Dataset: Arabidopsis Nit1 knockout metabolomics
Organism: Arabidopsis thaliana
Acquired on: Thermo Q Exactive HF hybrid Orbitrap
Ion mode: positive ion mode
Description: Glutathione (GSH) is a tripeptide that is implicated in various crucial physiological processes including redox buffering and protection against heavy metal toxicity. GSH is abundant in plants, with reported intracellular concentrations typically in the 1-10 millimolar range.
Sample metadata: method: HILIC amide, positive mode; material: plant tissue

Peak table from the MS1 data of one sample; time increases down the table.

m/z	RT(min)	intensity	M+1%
220.1368	1.83	1.8e6	10
342.1045	1.85	3.2e6	13
575.1766	1.85	1.5e6	29
189.0946	1.85	1.3e6	11
364.0865	1.85	6.0e5	11
116.0708	1.86	3.3e6	4
158.0272	1.90	3.8e6	-
387.2019	1.90	9.6e5	22
137.0633	1.93	2.4e6	6
813.2585	1.94	6.4e5	49
278.1504	1.94	5.9e5	13
349.0755	1.94	2.5e6	14
122.0966	1.94	1.6e6	-
158.0272	1.97	4.1e6	6
122.0966	1.97	2.4e6	8
168.0657	1.97	3.4e6	9
253.0645	1.97	3.0e6	13
327.0935	1.97	7.9e5	14
103.0578	1.98	1.6e6	5
150.0551	1.98	9.3e5	11
372.1515	1.98	9.2e5	18
303.1344	1.99	1.1e6	23
384.1327	2.00	1.2e6	14
404.1919	2.00	7.8e5	19
404.2282	2.00	7.0e5	21
116.0708	2.01	1.3e6	-
124.0871	2.02	6.5e5	-
180.1021	2.03	4.0e6	10
144.1749	2.03	1.2e6	9
120.0809	2.03	8.1e5	-
808.3031	2.04	1.5e6	45
370.0959	2.04	1.1e6	19
536.1850	2.04	5.4e5	27
102.1279	2.05	4.1e6	-
201.1422	2.05	1.9e6	15
99.0918	2.05	9.1e5	-
88.0758	2.06	3.0e6	-
179.0740	2.06	1.2e6	-
457.1109	2.06	5.4e5	22
147.0442	2.06	2.8e6	11
179.0702	2.06	6.3e5	-
257.1023	2.07	4.7e6	14
118.0653	2.07	4.2e6	9
91.0544	2.07	2.4e6	7
137.0599	2.07	2.0e6	8
535.1816	2.07	1.9e6	-
109.0432	2.07	1.8e6	-
161.0632	2.07	1.2e6	-
109.0456	2.07	1.1e6	-
341.1205	2.07	1.1e6	-
206.1212	2.07	8.4e5	14
419.1554	2.07	7.8e5	30
202.1262	2.07	6.0e5	-
316.1395	2.08	2.3e6	14
92.0370	2.08	1.3e6	-
350.2179	2.08	1.1e6	-
200.1470	2.09	1.2e6	-
214.0802	2.09	7.2e5	-
214.1019	2.09	6.0e5	-
155.0704	2.10	9.3e5	-
247.1542	2.10	8.4e5	-
393.1887	2.10	7.7e5	-
149.1327	2.10	6.3e5	-
430.3898	2.10	5.7e5	23
137.0963	2.11	4.0e6	11
146.0602	2.11	3.1e6	9
398.1386	2.11	2.8e6	16
207.0767	2.11	2.5e6	10
330.1043	2.11	2.2e6	14
130.1592	2.11	2.2e6	-
388.2334	2.11	2.2e6	21
117.0370	2.11	1.9e6	9
183.0654	2.11	1.6e6	11
335.1605	2.11	1.6e6	29
416.2648	2.11	1.2e6	22
220.0818	2.11	8.8e5	-
325.1397	2.11	7.8e5	-
182.0814	2.11	7.1e5	-
171.1210	2.11	6.4e5	-
420.2232	2.11	5.7e5	-
135.0806	2.11	5.6e5	-
141.0040	2.12	1.9e6	-
234.1525	2.12	7.5e5	-
308.1132	2.12	6.4e5	-
280.1226	2.12	5.8e5	-
241.1072	2.13	5.4e5	-
292.1183	2.15	7.4e5	15
369.1911	2.16	4.2e6	19
364.1970	2.16	4.1e6	16
330.1915	2.16	1.6e6	18
223.1331	2.16	8.7e5	15
296.1708	2.16	6.4e5	-
402.3582	2.16	5.4e5	-
342.1044	2.18	3.0e6	15
285.1336	2.18	1.4e6	-
167.1068	2.18	1.3e6	12
105.0700	2.18	8.7e5	-
109.0649	2.18	5.5e5	-
155.1544	2.20	5.1e6	10
214.0778	2.20	7.6e5	-
387.2017	2.21	4.6e6	23
165.1276	2.21	4.1e6	-
223.0538	2.21	3.4e6	9
189.1275	2.21	3.0e6	15
183.1382	2.21	2.4e6	11
107.0856	2.21	2.2e6	8
285.0972	2.21	2.2e6	15
180.0868	2.21	1.8e6	-
432.2596	2.21	1.8e6	23
147.1169	2.21	1.7e6	15
123.0806	2.21	1.6e6	-
149.0963	2.21	1.5e6	14
192.1054	2.21	1.2e6	-
409.1837	2.21	1.1e6	22
85.0285	2.21	9.1e5	-
121.1013	2.21	8.9e5	-
205.0709	2.21	7.3e5	-
401.1371	2.21	6.6e5	-
123.0442	2.21	6.0e5	-
151.0755	2.21	5.7e5	-
179.1432	2.21	5.1e5	-
88.0758	2.21	2.7e6	-
479.1515	2.21	9.2e5	-
350.1813	2.21	7.3e5	-
103.9556	2.23	1.9e6	-
121.9663	2.23	1.4e6	-
105.9538	2.23	7.7e5	-
123.9645	2.23	7.1e5	-
136.0619	2.24	1.7e6	-
480.1590	2.24	1.3e6	34
280.1394	2.24	8.1e5	-
224.0767	2.24	3.9e6	7
133.1013	2.24	3.1e6	12
399.1518	2.24	2.6e6	17
404.1556	2.24	2.3e6	18
310.1322	2.24	1.9e6	16
148.0791	2.24	9.1e5	-
243.0861	2.24	7.3e5	-
366.2128	2.24	5.7e5	-
137.0963	2.26	2.0e6	-
252.0725	2.26	1.3e6	-
269.1022	2.26	1.0e6	-
286.1288	2.26	6.8e5	-
282.1551	2.28	7.5e5	-
274.1410	2.28	6.1e5	-
596.1980	2.28	5.6e5	-
359.1705	2.28	3.4e6	18
561.1609	2.28	3.4e6	29
400.1067	2.28	3.0e6	21
366.1189	2.28	1.5e6	22
155.0605	2.28	1.4e6	-
227.1279	2.28	9.1e5	-
379.1141	2.28	5.1e5	-
176.0708	2.28	5.1e5	-
131.0526	2.29	4.0e6	-
385.1862	2.29	9.4e5	23
197.1175	2.29	6.6e5	-
167.1544	2.31	1.6e6	-
266.1601	2.31	5.6e5	-
350.2178	2.31	4.9e6	17
242.0873	2.31	2.1e6	-
319.1503	2.31	1.1e6	14
171.1381	2.31	9.0e5	-
189.0759	2.31	5.3e5	-
327.0934	2.32	1.3e6	-
103.0577	2.34	2.7e6	-
219.0589	2.34	3.6e6	13
336.1081	2.34	2.6e6	-
381.1119	2.34	2.4e6	20
173.0711	2.34	2.2e6	-
349.1034	2.34	1.4e6	22
92.0370	2.34	8.9e5	-
291.0835	2.34	8.9e5	-
387.1269	2.34	6.2e5	-
130.0653	2.35	2.8e6	-
432.1870	2.35	5.3e5	-
274.2743	2.36	6.8e5	-
116.1434	2.37	1.8e6	-
146.0602	2.38	1.5e6	10
170.0814	2.38	6.7e5	-
127.0503	2.38	5.6e5	-
158.1000	2.38	5.6e5	-
130.0651	2.38	4.4e6	-
239.1280	2.38	1.2e6	18
91.0544	2.38	1.2e6	-
418.2076	2.39	2.3e6	-
223.1331	2.39	2.2e6	17
373.0833	2.39	1.2e6	19
149.0295	2.39	8.3e5	-
207.0767	2.39	7.5e5	8
399.1587	2.39	6.3e5	20
130.0653	2.40	5.1e6	9
384.1116	2.40	2.7e6	19
370.0960	2.40	2.6e6	22
354.1010	2.40	2.5e6	-
274.1409	2.40	1.7e6	13
192.0477	2.40	1.6e6	13
396.1593	2.40	1.4e6	24
207.1785	2.40	1.3e6	-
355.1033	2.40	1.2e6	20
